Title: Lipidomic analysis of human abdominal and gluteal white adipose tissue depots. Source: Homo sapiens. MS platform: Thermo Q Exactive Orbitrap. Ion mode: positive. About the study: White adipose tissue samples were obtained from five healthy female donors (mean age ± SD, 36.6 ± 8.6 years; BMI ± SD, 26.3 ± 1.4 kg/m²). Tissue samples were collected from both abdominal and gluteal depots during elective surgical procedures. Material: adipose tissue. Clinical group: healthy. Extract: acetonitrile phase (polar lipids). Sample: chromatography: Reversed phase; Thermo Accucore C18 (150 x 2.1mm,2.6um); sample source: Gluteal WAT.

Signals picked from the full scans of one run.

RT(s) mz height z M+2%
1078 426.219 4.8e4 - -
1078 363.229 3.9e4 - -
1081 899.712 8.1e4 - -
1081 518.434 4.1e4 - -
1084 635.882 5.6e4 - -
1084 758.636 5.0e4 - -
1084 895.761 5.0e4 - -
1084 340.395 4.6e4 - -
1089 698.595 5.8e4 - -
1089 494.831 5.6e4 - -
1089 483.983 5.2e4 - -
1089 362.291 4.8e4 - -
1089 402.359 4.6e4 - -
1092 360.151 5.2e4 - -
1094 752.678 1.1e5 - -
1094 757.633 9.7e4 - -
1097 619.353 5.0e4 - -
1097 670.564 4.8e4 - -
1097 761.222 4.5e4 - -
1100 778.694 1.3e5 1 -
1100 783.650 1.2e5 1 -
1100 341.233 5.6e4 - -
1102 804.710 7.7e4 - -
1102 809.666 7.0e4 - -
1102 551.504 6.0e4 - -
1102 875.698 5.2e4 - -
1105 478.179 5.7e4 - -
1105 337.217 4.5e4 - -
1105 497.832 4.3e4 - -
1108 927.729 9.9e4 - -
1108 923.776 8.0e4 - -
1108 502.411 5.0e4 - -
1111 578.041 5.9e4 3 -
1111 572.848 5.8e4 - -
1111 896.800 5.6e4 - -
1111 426.219 5.5e4 - -
1113 865.670 1.6e5 1 -
1113 813.639 1.2e5 - -
1113 896.757 8.0e4 1 -
1113 356.389 5.8e4 - -
1116 771.649 5.4e5 1 -
1116 839.654 2.0e5 1 -
1116 270.316 5.4e4 - -
1116 445.637 5.4e4 - -
1116 852.800 5.2e4 - -
1119 787.623 9.4e4 - -
1119 408.231 5.1e4 - -
1119 340.395 4.1e4 - -
1121 371.102 6.8e4 - -
1121 795.727 6.2e4 - -
1121 687.204 5.1e4 - -
1121 479.108 5.0e4 - -
1121 427.246 5.0e4 - -
1124 845.801 5.3e4 - -
1127 870.757 5.9e5 1 22
1127 875.712 5.1e5 1 18
1127 740.678 3.0e5 1 -
1127 745.633 2.3e5 1 -
1127 891.686 1.4e5 1 -
1127 659.484 6.0e4 - -
1127 457.275 5.2e4 - -
1127 538.399 4.7e4 - -
1129 390.322 5.6e4 - -
1129 267.159 5.4e4 - -
1129 328.257 4.6e4 - -
1132 483.648 5.7e4 - -
1135 896.771 4.9e5 1 27
1135 901.727 4.8e5 1 21
1135 917.702 1.2e5 - -
1135 314.278 5.5e4 - -
1137 894.756 1.1e5 - -
1137 899.712 1.0e5 - -
1137 483.343 5.5e4 - -
1137 432.919 4.7e4 - -
1137 337.217 4.4e4 - -
1140 754.693 1.6e5 - -
1140 759.648 1.5e5 1 -
1140 295.212 5.1e4 - -
1140 407.283 4.8e4 - -
1140 311.127 4.0e4 - -
1143 251.164 5.3e4 - -
1145 855.830 5.7e4 - -
1145 414.184 5.5e4 - -
1145 699.798 5.5e4 - -
1145 635.881 5.1e4 - -
1148 920.773 1.5e5 1 -
1148 925.727 1.4e5 - -
1148 818.782 4.9e4 - -
1151 1142.370 3.1e5 1 102
1151 837.695 1.3e5 1 -
1151 406.953 4.6e4 - -
1153 832.741 1.4e5 1 -
1153 328.257 4.9e4 - -
1156 858.757 8.3e4 - -
1156 255.979 5.0e4 - -
1156 494.831 5.0e4 - -
1159 755.696 7.8e4 - -
1159 863.712 6.3e4 - -
1159 588.553 5.1e4 - -
1159 516.391 4.8e4 - -
